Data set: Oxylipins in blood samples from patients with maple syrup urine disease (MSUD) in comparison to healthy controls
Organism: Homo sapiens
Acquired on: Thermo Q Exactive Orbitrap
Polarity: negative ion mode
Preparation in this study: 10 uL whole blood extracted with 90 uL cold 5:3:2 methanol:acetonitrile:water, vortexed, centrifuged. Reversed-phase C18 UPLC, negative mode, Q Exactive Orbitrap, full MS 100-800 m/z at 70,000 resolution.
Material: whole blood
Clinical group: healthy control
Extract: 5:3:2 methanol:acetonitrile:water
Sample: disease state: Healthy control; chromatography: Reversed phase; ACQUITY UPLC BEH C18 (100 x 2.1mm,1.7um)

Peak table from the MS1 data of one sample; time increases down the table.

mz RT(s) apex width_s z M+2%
462.964 239 7.7e4 3 - -
247.072 239 6.7e4 18 - -
418.974 239 6.0e4 2 - -
389.270 239 2.4e5 2 1 -
457.258 239 5.1e4 2 - -
538.279 239 1.8e5 4 1 -
516.273 240 4.1e5 3 - -
225.110 240 6.2e4 2 - -
257.212 240 7.9e4 7 - -
325.239 240 7.5e4 4 - -
265.165 240 6.3e4 3 - -
411.203 240 6.1e4 2 - -
169.122 241 2.8e5 3 1 -
161.133 241 6.2e4 2 - -
175.888 241 5.3e4 174 - -
501.224 241 4.0e5 2 1 -
619.328 241 3.5e5 2 1 11
495.207 241 3.1e5 2 1 -
314.078 241 2.6e5 2 - -
479.229 241 2.2e5 2 1 -
263.082 241 2.2e5 3 1 35
289.085 241 1.8e5 3 - -
353.054 241 1.8e5 3 - -
251.129 241 1.7e5 2 - -
315.075 241 1.6e5 3 - -
297.047 241 1.6e5 3 - -
463.307 241 1.5e5 2 1 -
661.349 241 1.4e5 2 1 -
305.049 241 1.2e5 2 - -
563.194 241 1.1e5 2 - -
513.179 241 8.4e4 2 - -
547.217 241 8.1e4 2 1 -
569.211 241 8.0e4 2 - -
354.051 241 7.9e4 3 - -
540.273 241 7.6e4 5 - -
325.073 241 6.4e4 3 - -
655.332 241 6.3e4 1 - -
411.254 241 6.2e4 1 - -
325.082 241 5.8e4 3 - -
413.255 241 5.7e4 5 - -
639.355 241 5.4e4 1 - -
514.180 241 5.4e4 1 - -
175.112 241 5.1e4 2 - -
403.069 241 1.9e5 3 1 -
387.091 241 1.6e5 3 1 -
409.086 241 1.3e5 3 1 -
201.149 241 8.8e4 3 - -
200.858 241 8.7e4 29 - -
295.137 241 8.5e4 11 - -
355.049 241 5.5e4 3 - -
597.417 242 6.7e4 2 - -
602.443 242 5.5e4 2 - -
544.305 242 2.1e5 3 1 -
391.286 242 2.9e5 2 1 -
279.197 242 2.9e5 3 1 -
253.217 242 1.7e5 3 1 -
442.318 242 1.7e5 3 1 -
459.273 242 1.4e5 2 1 -
431.317 242 1.1e5 3 - -
405.228 242 8.4e4 5 - -
568.362 242 8.2e4 3 - -
477.322 242 8.0e4 3 - -
367.192 242 7.0e4 2 - -
468.273 242 5.9e4 3 - -
499.328 242 5.3e4 2 - -
339.218 243 7.8e4 3 - -
481.366 244 5.5e4 2 - -
251.165 244 5.2e4 2 - -
447.275 244 1.4e5 2 1 -
361.239 244 6.6e4 14 - -
500.300 244 6.0e4 2 - -
249.579 244 5.1e4 18 - -
449.151 245 2.0e5 2 1 30
288.937 245 9.7e4 34 - -
310.931 245 7.7e4 32 - -
239.165 245 5.4e4 3 - -
337.239 245 2.9e5 8 1 -
480.310 245 2.1e5 3 1 -
497.168 245 1.6e5 24 - -
215.165 245 1.6e5 7 1 -
418.198 245 1.3e5 2 - -
299.223 245 8.7e4 4 - -
519.149 245 6.7e4 20 - -
371.244 245 9.1e4 3 - -
397.223 245 8.6e4 2 - -
277.181 245 7.7e4 3 - -
385.307 246 1.4e5 3 1 -
479.320 246 9.7e4 16 - -
285.207 246 5.1e5 3 1 -
309.207 246 4.0e5 4 1 -
569.171 246 1.6e5 2 1 -
341.180 246 5.3e4 4 - -
303.233 247 1.6e5 2 1 -
492.333 247 1.5e5 2 1 -
514.258 247 1.2e5 2 1 -
297.207 247 9.3e4 6 - -
281.139 247 7.2e4 2 - -
556.326 247 5.2e4 2 - -
293.212 247 1.8e5 5 1 -
527.261 247 1.2e5 2 1 -
427.262 247 1.1e5 2 1 32
546.282 247 1.1e5 3 - -
241.217 247 7.7e4 6 - -
363.216 247 7.6e4 2 - -
521.244 247 6.8e4 2 - -
499.328 247 6.5e4 2 - -
449.244 247 6.1e4 2 - -
430.318 247 6.0e4 5 - -
505.266 247 5.7e4 2 - -
598.291 247 9.3e4 4 1 -
451.247 247 5.4e4 3 - -
516.273 248 4.2e5 3 1 -
144.102 248 1.9e5 3 - -
325.239 248 1.7e5 3 1 -
188.092 248 1.6e5 2 - -
576.376 248 1.5e5 2 1 -
424.344 248 1.4e5 3 1 -
422.328 248 1.2e5 3 1 -
604.308 248 1.2e5 3 1 -
458.305 248 1.0e5 3 1 31
477.323 248 8.8e4 3 1 -
347.221 248 8.7e4 3 - -
267.197 248 6.8e4 7 - -
526.292 248 5.7e4 3 - -
582.314 248 5.4e4 2 - -
608.302 248 2.2e5 2 1 -
257.176 248 1.5e5 4 - -
429.301 248 2.2e5 2 1 -
475.307 248 1.9e5 3 1 -
281.212 248 9.3e4 3 - -
315.254 249 2.4e5 3 1 -
283.137 249 1.5e5 5 1 -
380.221 249 6.1e4 2 - -
506.990 250 2.7e5 3 1 -
442.994 250 1.4e5 2 - -
392.977 250 1.1e5 3 - -
249.083 250 7.7e4 23 - -
339.254 250 2.6e5 4 1 -
431.317 250 3.8e5 2 1 -
249.078 250 1.6e5 29 - -
251.165 250 1.4e5 3 - -
313.181 250 8.5e4 2 - -
294.953 250 6.2e4 32 - -
304.914 250 6.1e4 30 - -
271.228 251 4.9e5 10 1 -
494.289 251 1.7e5 6 - -
128.009 251 1.0e5 153 - -
316.948 251 6.4e4 35 - -
444.214 252 3.7e5 3 1 -
504.310 252 6.9e4 5 - -
512.201 252 6.5e4 2 - -
447.161 253 9.8e4 3 - -
363.254 253 9.1e4 10 1 -
383.242 253 5.3e4 3 - -
243.196 254 7.5e4 3 - -
319.228 254 1.8e5 3 1 -
183.138 254 1.0e5 3 - -
494.349 255 1.8e5 3 1 -
305.249 255 1.3e5 3 1 -
242.943 255 2.0e5 32 - -
248.960 255 1.3e5 33 - -
586.315 255 1.2e5 3 - -
279.197 255 7.4e4 6 - -
597.022 255 6.1e4 3 - -
193.123 255 5.7e4 3 - -
335.223 256 2.7e5 3 1 -
544.305 256 1.6e5 3 1 -
215.165 256 9.7e4 3 - -
239.126 256 7.5e4 2 - -
542.289 256 6.6e4 3 - -
479.284 256 2.3e5 3 1 -
229.181 256 7.5e4 8 - -
343.228 256 6.9e4 3 - -
279.181 256 5.8e4 3 - -
466.258 256 5.5e4 4 - -
492.355 256 5.0e4 2 - -
299.223 257 1.7e5 3 1 -
207.175 257 1.2e5 3 - -
333.205 257 8.5e4 3 - -
580.287 257 7.7e4 2 - -
431.140 257 7.5e4 2 - -
307.159 257 3.7e5 3 1 35
195.138 257 1.1e5 3 - -
558.313 257 1.1e5 3 1 -
251.165 257 1.1e5 3 - -
502.292 257 9.6e4 3 - -
144.102 257 3.8e5 3 1 -
400.343 257 3.1e5 3 1 -
188.092 257 3.0e5 3 1 -
301.239 257 2.6e5 3 1 -
552.376 257 2.4e5 3 1 -
580.308 257 2.0e5 3 1 -
323.221 257 1.6e5 3 1 -
398.328 257 1.5e5 3 1 -
434.304 257 1.4e5 3 1 30
574.292 257 1.3e5 3 1 -
415.318 258 2.0e5 3 1 -
364.227 259 3.7e5 2 - -
498.263 259 3.4e5 2 1 -
351.164 259 1.0e5 3 - -
540.294 259 8.8e4 3 - -
586.315 259 4.9e5 3 1 6
654.303 259 6.0e4 2 - -
317.212 260 4.5e5 3 1 -
453.322 260 2.0e5 3 - -
333.136 260 1.3e5 3 - -
291.160 260 7.4e4 4 - -
363.216 261 3.0e5 6 1 -
424.247 261 1.6e5 3 - -
387.215 261 8.5e4 3 - -
183.012 261 8.3e4 6 - -
630.303 261 8.2e4 3 - -
301.217 261 5.6e4 3 - -
277.217 261 5.2e4 3 - -
365.141 261 2.0e5 7 1 -
720.579 261 7.0e4 2 1 -
668.295 261 5.6e4 3 - -
144.102 262 4.4e5 3 1 -
327.254 262 3.8e5 3 1 -
578.391 262 3.7e5 2 1 -
426.359 262 3.3e5 3 1 -
188.092 262 3.1e5 3 1 -
424.344 262 2.4e5 2 1 -
460.320 262 2.2e5 3 1 34
600.307 262 1.3e5 3 1 -
584.329 262 1.1e5 3 1 -
528.307 262 1.0e5 3 1 37
674.311 262 5.6e4 3 - -
321.244 262 5.5e4 4 - -
606.324 262 2.5e5 3 1 -
349.236 262 1.7e5 3 1 -
198.941 262 9.9e4 123 - -
596.335 262 5.2e4 2 - -
522.320 262 5.0e4 1 - -
652.317 262 5.0e4 3 - -
167.037 263 5.8e4 3 - -
361.200 263 5.5e4 3 - -
580.287 263 4.2e5 3 1 7
452.278 263 2.2e5 3 1 -
502.271 263 1.9e5 3 1 38
149.008 263 1.3e5 3 - -
566.250 263 9.5e4 3 - -
648.275 263 8.5e4 2 - -
166.039 263 6.8e4 3 - -
564.265 263 5.1e4 2 - -
481.354 263 1.8e5 4 1 -
343.228 263 1.4e5 3 1 -
538.281 263 8.2e4 3 - -
394.237 263 5.9e4 3 - -
416.339 263 5.9e4 2 - -
285.244 263 5.3e4 8 - -
207.138 264 2.3e5 2 1 -
221.154 264 1.4e5 6 1 -
378.242 264 6.0e4 4 - -
237.149 264 5.4e4 2 - -
474.263 264 3.8e5 3 1 -
544.306 264 2.8e5 5 1 -
542.252 264 9.9e4 3 1 -
517.242 264 8.9e4 3 - -
456.209 264 8.0e4 3 2 -
453.322 264 2.1e5 3 1 -
540.295 264 1.2e5 3 1 -
458.349 264 8.8e4 3 1 -
283.228 264 8.8e4 10 - -
311.259 264 7.0e4 3 - -
365.231 265 3.4e5 3 1 -
250.145 265 2.0e5 3 1 -
373.045 265 1.5e5 3 1 21
470.225 265 5.6e4 4 2 -
433.219 265 5.2e4 3 - -
255.088 266 1.4e5 72 - -
492.235 267 1.0e5 3 1 -
612.331 267 3.3e5 3 1 8
476.979 267 2.2e5 2 - -
496.365 267 1.5e5 3 1 -
307.264 267 9.5e4 3 1 -
387.216 267 7.5e4 4 - -
392.977 268 1.5e5 2 - -
400.250 268 6.8e4 3 1 -
468.273 268 9.4e4 2 - -
456.973 268 6.0e4 3 - -
469.217 268 5.6e4 4 2 -
313.239 268 3.4e5 3 1 -
606.303 268 3.0e5 4 1 -
478.294 268 1.3e5 4 1 -
528.287 268 1.2e5 3 1 33
197.154 268 1.2e5 4 - -
458.349 268 8.4e4 3 1 -
674.290 268 5.9e4 3 - -
269.249 269 7.0e4 3 - -
416.339 269 5.7e4 3 - -
452.279 270 2.5e5 3 1 -
528.310 270 5.1e4 2 - -
271.228 270 3.1e5 3 1 -
656.319 270 2.3e5 3 1 -
578.302 270 8.6e4 3 1 -
345.244 270 8.5e4 11 - -
570.322 270 5.6e4 8 - -
277.145 271 2.6e5 3 1 -
592.266 271 1.4e5 3 1 -
526.315 271 4.8e5 3 1 -
517.244 271 3.4e5 3 - -
680.318 271 1.5e5 3 1 -
602.303 271 7.0e4 3 1 37
556.326 272 4.7e5 3 1 -
678.311 272 9.7e4 3 1 -
229.181 272 7.6e4 3 - -
554.302 272 4.9e5 3 1 26
504.310 272 3.5e5 3 1 -
700.306 272 2.2e5 3 1 -
616.295 272 1.5e5 3 1 -
540.294 272 1.1e5 3 1 -
694.289 272 1.0e5 3 1 -
636.262 272 8.2e4 3 - -
448.212 272 5.5e4 3 - -
341.270 272 5.2e4 4 - -
624.313 272 5.1e4 3 - -
518.249 272 1.7e5 4 - -
185.154 272 1.7e5 3 - -
720.332 272 1.6e5 3 1 21
493.336 272 1.2e5 12 - -
622.290 272 8.6e4 3 1 -
279.233 272 7.7e4 3 - -
321.174 272 6.5e4 4 - -
509.294 272 6.1e4 3 - -
321.244 273 1.9e5 9 - -
323.169 273 1.3e5 14 1 -
325.238 273 8.0e4 11 - -
582.342 273 6.3e4 5 - -
178.887 273 7.4e4 119 - -
492.222 273 1.4e5 3 1 18
462.227 273 8.4e4 3 2 -
365.231 274 3.9e5 3 1 -
514.216 274 3.3e5 3 1 -
508.199 274 1.9e5 3 1 -
779.472 274 1.7e5 2 1 -
436.200 274 1.2e5 3 1 43
131.914 274 9.1e4 116 - -
478.167 274 7.8e4 3 1 59
433.218 274 7.7e4 3 - -
476.208 274 7.3e4 2 - -
462.204 274 6.9e4 2 - -
676.492 274 6.8e4 2 - -
477.321 274 5.6e4 5 - -
698.475 274 5.5e4 2 - -
560.209 274 5.0e4 2 - -
476.220 274 6.8e4 3 - -
431.316 274 5.6e4 2 - -
523.310 274 1.3e5 2 1 -
108.995 274 1.1e5 1 - -
303.233 274 9.2e4 3 - -
690.418 274 6.3e4 3 1 -
630.237 274 5.2e4 3 - -
408.252 275 1.9e5 2 1 -
640.296 275 9.7e4 3 1 -
305.176 275 8.2e4 7 - -
578.302 275 3.3e5 2 1 28
528.309 275 2.2e5 2 1 -
724.305 275 1.1e5 2 1 -
614.346 275 9.7e4 2 1 -
660.257 275 9.1e4 2 1 -
734.369 275 8.1e4 2 1 -
363.216 275 6.9e4 3 - -
702.311 275 6.8e4 4 1 -
592.266 275 4.1e5 2 1 6
243.196 275 2.1e5 3 1 -
468.273 275 1.0e5 3 1 -
379.156 276 3.5e5 3 1 -
183.012 276 1.6e5 8 - -
566.251 276 9.6e4 3 - -
768.430 276 7.9e4 3 1 -
438.263 276 1.4e5 3 1 -
271.228 277 1.2e5 3 - -
575.307 277 1.3e5 3 - -
439.343 277 6.9e4 3 - -
206.942 277 6.5e4 108 - -
484.304 277 5.1e4 3 - -
616.295 277 4.2e5 3 1 -
700.306 277 4.0e5 3 1 -
619.289 277 3.9e5 2 1 12
205.159 277 2.7e5 3 1 -
678.311 277 2.4e5 3 1 22
694.289 277 2.3e5 3 1 -
622.289 277 1.3e5 4 1 34
608.357 277 1.1e5 3 1 -
141.084 277 1.0e5 3 - -
594.302 277 9.9e4 3 - -
768.294 277 8.9e4 3 - -
101.932 277 8.9e4 17 - -
507.746 277 8.1e4 3 2 -
594.340 277 6.8e4 4 - -
762.276 277 6.3e4 3 - -
746.299 277 6.0e4 2 - -
612.308 277 5.8e4 3 - -
684.287 277 5.4e4 3 - -
279.233 278 2.0e5 3 1 -
520.268 278 1.2e5 3 1 -
516.287 278 9.3e4 3 - -
648.292 278 8.4e4 3 1 -
692.001 278 7.0e4 18 - -
